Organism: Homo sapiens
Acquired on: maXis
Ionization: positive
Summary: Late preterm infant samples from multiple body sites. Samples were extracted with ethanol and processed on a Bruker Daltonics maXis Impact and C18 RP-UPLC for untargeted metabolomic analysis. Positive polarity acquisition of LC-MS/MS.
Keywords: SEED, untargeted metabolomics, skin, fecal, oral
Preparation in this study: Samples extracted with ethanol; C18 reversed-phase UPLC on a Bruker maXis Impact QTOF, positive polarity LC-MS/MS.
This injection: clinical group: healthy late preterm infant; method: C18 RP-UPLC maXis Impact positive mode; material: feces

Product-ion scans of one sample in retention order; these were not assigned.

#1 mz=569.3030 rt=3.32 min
strong (>30%): 569.303
medium (5-30%): 249.107
weak (<5%): 307.146 181.047 250.110 267.150 219.098 285.124 307.115 365.132 167.067 323.144 309.165 324.146 187.073 308.151 251.112 337.095

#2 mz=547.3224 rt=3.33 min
strong (>30%): 337.098 267.152 285.124 319.100
medium (5-30%): 338.104 301.090 89.059 307.149 133.085 233.073 181.046 545.250 333.214 263.074 305.130 245.067 307.111 151.036

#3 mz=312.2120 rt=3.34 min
strong (>30%): 149.057 105.032
medium (5-30%): 151.038 181.046 211.072
weak (<5%): 85.029 133.060 150.060 131.047 237.086 167.065 125.059 199.069

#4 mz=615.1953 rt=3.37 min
strong (>30%): 613.329
medium (5-30%): 181.046
weak (<5%): 182.049

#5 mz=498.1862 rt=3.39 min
strong (>30%): 181.047 495.267
medium (5-30%): 267.152 496.270 182.050
weak (<5%): 199.057 301.127 337.095 268.159 285.064 343.096 329.122 151.035 325.085 155.070 247.085 140.047 153.050

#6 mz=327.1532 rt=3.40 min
strong (>30%): 137.057
medium (5-30%): 163.072 131.047 325.192 133.062 151.073 301.128 247.082 103.053 145.063 283.120 135.078 181.047 138.060 229.069 203.055 122.034
weak (<5%): 105.067

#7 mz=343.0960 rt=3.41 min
strong (>30%): 137.057 181.047 163.073
medium (5-30%): 105.031 131.046 133.062 135.078 138.062
weak (<5%): 122.035 103.052 140.044 189.089 145.063 182.050 151.073 175.072 155.067 121.062

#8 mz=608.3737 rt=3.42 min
strong (>30%): 267.152
medium (5-30%): 133.084 365.130 268.155 181.046 177.109 366.132 89.060 291.114
weak (<5%): 285.124 337.096 367.169 293.132 103.037 484.295 367.202 591.345 363.138

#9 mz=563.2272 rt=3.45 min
strong (>30%): 319.100 301.091 247.088
medium (5-30%): 263.076 337.098 245.066 320.103 267.151 167.069 285.124 305.131 291.115 302.096 563.229 248.097 479.147
weak (<5%): 227.058 261.038

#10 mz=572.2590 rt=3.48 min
strong (>30%): 167.067
medium (5-30%): 193.082 405.184 163.072 355.148 387.172 337.098 181.083 168.070 237.109 233.114
weak (<5%): 479.150 161.057 406.189 219.097 307.145 323.119 151.074

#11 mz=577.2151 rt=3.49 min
strong (>30%): 577.214 337.098
medium (5-30%): 365.127 265.137 267.152 167.066 307.146
weak (<5%): 151.035 338.103 401.154 261.102 266.145 263.119 575.195 291.116 168.075 479.151 262.106

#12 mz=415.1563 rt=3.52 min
strong (>30%): 263.075 245.065
medium (5-30%): 227.056 264.079 246.070 415.157 173.056
weak (<5%): 281.084 209.044 189.041 205.082 217.082 228.058 171.030 265.081 167.067

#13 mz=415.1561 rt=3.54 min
strong (>30%): 263.076 245.065
medium (5-30%): 227.055 264.079 246.069 415.157 281.085 189.041 209.045
weak (<5%): 171.032 228.057 265.077

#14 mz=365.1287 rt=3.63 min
strong (>30%): 363.184 345.175
medium (5-30%): 365.131 167.067 233.088 346.180 347.180 209.130 349.195 247.099
weak (<5%): 137.056 301.083 105.029 303.154 261.120 119.083 289.145 363.100

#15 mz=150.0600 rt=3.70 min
strong (>30%): 105.033
medium (5-30%): 95.048 77.038 106.036
weak (<5%): 96.051

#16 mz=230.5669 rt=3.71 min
strong (>30%): 105.032 215.018 197.008 149.056 178.998
medium (5-30%): 160.988 95.048 216.022 106.035 77.038 150.060 163.023
weak (<5%): 198.012 181.035 145.015 116.999 118.999 180.002

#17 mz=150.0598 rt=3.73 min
strong (>30%): 105.033
medium (5-30%): 95.047 77.038 106.036
weak (<5%): 96.051

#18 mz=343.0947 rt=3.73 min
strong (>30%): 181.046 105.031
medium (5-30%): 149.057 283.019 140.044 163.072 238.995 182.049 153.052 212.979
weak (<5%): 265.008 150.981 155.068 195.005 171.061 238.051 95.047 284.024

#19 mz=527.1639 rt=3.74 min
strong (>30%): 181.045
medium (5-30%): 185.077 182.049 153.051 325.084
weak (<5%): 199.056 155.067 154.058 140.044 343.094 186.080

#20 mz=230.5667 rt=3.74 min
strong (>30%): 105.032 215.018 197.008 149.056 178.998
medium (5-30%): 160.987 95.047 106.035 77.037 150.059 216.022 163.024
weak (<5%): 198.011 118.999 145.014 116.998 180.001 137.009

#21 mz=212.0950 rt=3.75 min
strong (>30%): 105.032 149.057
medium (5-30%): 106.035 95.047 77.038 150.060

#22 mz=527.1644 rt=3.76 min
strong (>30%): 181.046
medium (5-30%): 185.077 182.049 153.052 325.085
weak (<5%): 199.056 155.066 154.058 186.080 140.044 343.095

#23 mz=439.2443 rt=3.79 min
strong (>30%): 233.074
medium (5-30%): 437.243 181.047 133.084 231.095 89.058
weak (<5%): 437.205 238.993 283.018 234.075 299.131 105.031 245.065 149.056 177.108 301.091 247.080 300.136

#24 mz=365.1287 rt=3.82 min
strong (>30%): 251.121 365.131 349.189
medium (5-30%): 293.133 167.065 215.020 135.078 249.138 105.030 149.056 109.062 363.166 178.995 111.080 99.043 251.086 197.006 233.115

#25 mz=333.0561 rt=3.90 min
strong (>30%): 149.057
medium (5-30%): 105.032 150.060 181.048
weak (<5%): 255.105 215.018 125.057 127.109

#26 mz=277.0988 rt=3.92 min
strong (>30%): 277.099
medium (5-30%): 177.112 162.087 91.053 149.093 160.108 215.018 133.088 211.071 137.093
weak (<5%): 149.054 237.086 105.034 157.101 109.097 109.061 148.072 105.068

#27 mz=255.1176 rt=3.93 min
strong (>30%): 149.057 105.031
medium (5-30%): 121.024 95.047 151.073 169.081 150.058 95.085 141.088
weak (<5%): 215.020 163.073 197.009 106.037 154.118 179.067 181.040 81.070 123.038

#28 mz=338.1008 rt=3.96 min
strong (>30%): 338.101 215.020 336.181 335.180 285.061 105.033 197.010 149.055
medium (5-30%): 119.082 181.045 163.070 163.032

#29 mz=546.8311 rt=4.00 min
strong (>30%): 337.097
medium (5-30%): 233.074 338.100 133.084 89.058 177.108
weak (<5%): 545.271 335.171 339.101 144.076 124.078 102.066 181.044 221.132

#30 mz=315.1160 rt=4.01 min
strong (>30%): 149.057 105.032
medium (5-30%): 150.060
weak (<5%): 106.035

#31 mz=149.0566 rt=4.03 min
strong (>30%): 105.033 95.048 77.038
medium (5-30%): 149.058 106.039
weak (<5%): 96.050

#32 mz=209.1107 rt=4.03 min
strong (>30%): 105.032 149.057
medium (5-30%): 95.047 77.037
weak (<5%): 106.036 99.042

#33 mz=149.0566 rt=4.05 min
strong (>30%): 105.033
medium (5-30%): 77.038 95.048 149.057
weak (<5%): 106.041

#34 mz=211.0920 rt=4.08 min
strong (>30%): 105.032 149.056
medium (5-30%): 95.048 77.038 106.036
weak (<5%): 150.060

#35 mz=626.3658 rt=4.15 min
strong (>30%): 623.017
medium (5-30%): 624.017 133.083 89.060 540.994 151.035
weak (<5%): 478.985 559.004 177.108 167.065 622.021 622.942 337.098 623.336 309.157 394.965 539.988 124.079

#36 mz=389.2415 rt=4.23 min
strong (>30%): 389.242
medium (5-30%): 217.078 235.087
weak (<5%): 387.225 155.103 227.125 125.094 189.110 109.098 305.071 387.170 95.082 215.020 247.076 245.131 141.091 192.083 207.094

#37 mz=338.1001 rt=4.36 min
strong (>30%): 336.179 335.177
medium (5-30%): 338.100 105.031 93.067 167.066 125.094 133.098 285.059 109.063 177.089 215.018 137.058 123.078 131.082
weak (<5%): 125.057

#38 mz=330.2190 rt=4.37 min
strong (>30%): 149.056
medium (5-30%): 105.031 209.112 125.056 150.059 191.100
weak (<5%): 97.064 163.107 131.083 121.098 127.109 79.054 123.079 149.092 151.104 210.116

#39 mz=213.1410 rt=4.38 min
strong (>30%): 105.031 149.056
medium (5-30%): 95.047 106.036 77.038 150.061
weak (<5%): 91.053

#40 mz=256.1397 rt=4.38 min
strong (>30%): 162.109 85.027 144.098 91.052 105.068 131.083
medium (5-30%): 145.098 117.067 119.083 93.068 107.047 105.042 95.083 79.053 103.037 95.047 129.074 109.098

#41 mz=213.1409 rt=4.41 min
strong (>30%): 105.032 149.056
medium (5-30%): 95.048 106.035
weak (<5%): 150.060 77.039

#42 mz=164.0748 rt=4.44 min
strong (>30%): 105.033
medium (5-30%): 95.047 77.037 106.038

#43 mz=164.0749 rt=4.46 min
strong (>30%): 105.033
medium (5-30%): 95.047 77.038 106.036
weak (<5%): 96.050

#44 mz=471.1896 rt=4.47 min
strong (>30%): 261.103 309.141 233.072 162.064
medium (5-30%): 137.055 235.067 310.144 161.056 262.108 277.115 147.041 229.078 147.077 267.097 133.062 107.047 249.122 255.094

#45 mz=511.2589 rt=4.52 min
strong (>30%): 255.203 395.284 157.097 253.188 133.097 145.098 159.113 131.083 351.155 147.112 121.098 211.141
medium (5-30%): 213.159 396.292 239.176 413.296 197.128 107.083

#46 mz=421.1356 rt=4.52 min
strong (>30%): 421.134
medium (5-30%): 419.232 419.196 180.985 105.032 181.043 109.098 184.166 215.015
weak (<5%): 313.087 261.100 161.091 163.108 152.989 151.074 153.086 403.236 305.101

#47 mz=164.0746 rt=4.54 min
strong (>30%): 105.032
medium (5-30%): 95.047 77.037 106.036
weak (<5%): 96.050

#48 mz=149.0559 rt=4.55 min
strong (>30%): 105.033 95.047
medium (5-30%): 77.038 149.056 106.035
weak (<5%): 78.040

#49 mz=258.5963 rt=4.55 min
strong (>30%): 105.031 215.017 197.007 178.997 163.071
medium (5-30%): 160.987 106.035 216.020 95.047 211.022 229.033 198.010 233.028
weak (<5%): 77.037 164.075 151.025 133.014 130.998

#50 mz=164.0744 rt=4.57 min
strong (>30%): 105.032
medium (5-30%): 95.047 77.038 106.036

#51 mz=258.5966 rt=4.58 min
strong (>30%): 105.031 215.018 197.006 163.071
medium (5-30%): 178.997 160.987 106.035 216.020 95.048
weak (<5%): 133.014 229.031 211.022 193.010 77.038 164.074 198.009 180.000 112.986

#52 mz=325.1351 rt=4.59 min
strong (>30%): 215.016 197.007 178.997
medium (5-30%): 160.988 216.020 107.044 205.120 95.082 133.062 135.077 233.026 295.075 159.113 313.089 107.082 146.035 109.100 191.060

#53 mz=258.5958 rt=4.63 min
strong (>30%): 215.016 197.007 105.031 178.997
medium (5-30%): 163.071 160.986 216.020 198.010 106.034 191.053 233.025
weak (<5%): 95.047 207.049 149.007 112.987 180.000 209.065 130.998

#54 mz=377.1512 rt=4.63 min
strong (>30%): 258.094 215.016 295.077 197.006
medium (5-30%): 313.086 105.031 197.077 178.997 206.083 277.066 160.987 209.063 191.053 145.066 296.080 163.071 255.048 216.020

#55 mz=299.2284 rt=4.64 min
strong (>30%): 105.031 163.070
medium (5-30%): 147.112 159.112 281.218 145.097 161.128 299.226 133.097 131.083 173.127 105.067 143.083 119.083 81.069 149.130 257.221 121.098

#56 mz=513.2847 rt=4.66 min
strong (>30%): 513.284
medium (5-30%): 85.027 130.082 144.098 333.196 299.228 189.157 133.098 281.219 253.188 395.288 183.060 203.176 334.202 147.112 119.083 378.254 145.099

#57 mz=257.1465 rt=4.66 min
strong (>30%): 105.031 215.017 197.007 85.027 162.108 163.071
medium (5-30%): 144.098 178.997 105.067 119.082 160.987 91.052 106.034 79.053 95.046 133.060 103.037 198.008

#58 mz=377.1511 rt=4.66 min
strong (>30%): 215.017 258.095 197.007 105.031 295.076 163.072 313.087 178.997
medium (5-30%): 197.078 149.055 209.062 191.055 160.988 206.081 375.167 85.025 277.066 144.099

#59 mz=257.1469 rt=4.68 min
strong (>30%): 105.031 162.108 85.027 163.071 105.068 144.098
medium (5-30%): 197.006 215.016 119.082 91.053 165.085 106.034 107.046 133.062 133.099 95.083 103.036 178.997

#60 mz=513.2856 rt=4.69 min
strong (>30%): 513.285 387.196 369.185
medium (5-30%): 299.228 351.174 85.027 261.102 144.098 130.083 333.199 281.220 253.188 388.197 133.097 287.110 161.130 395.285 107.084
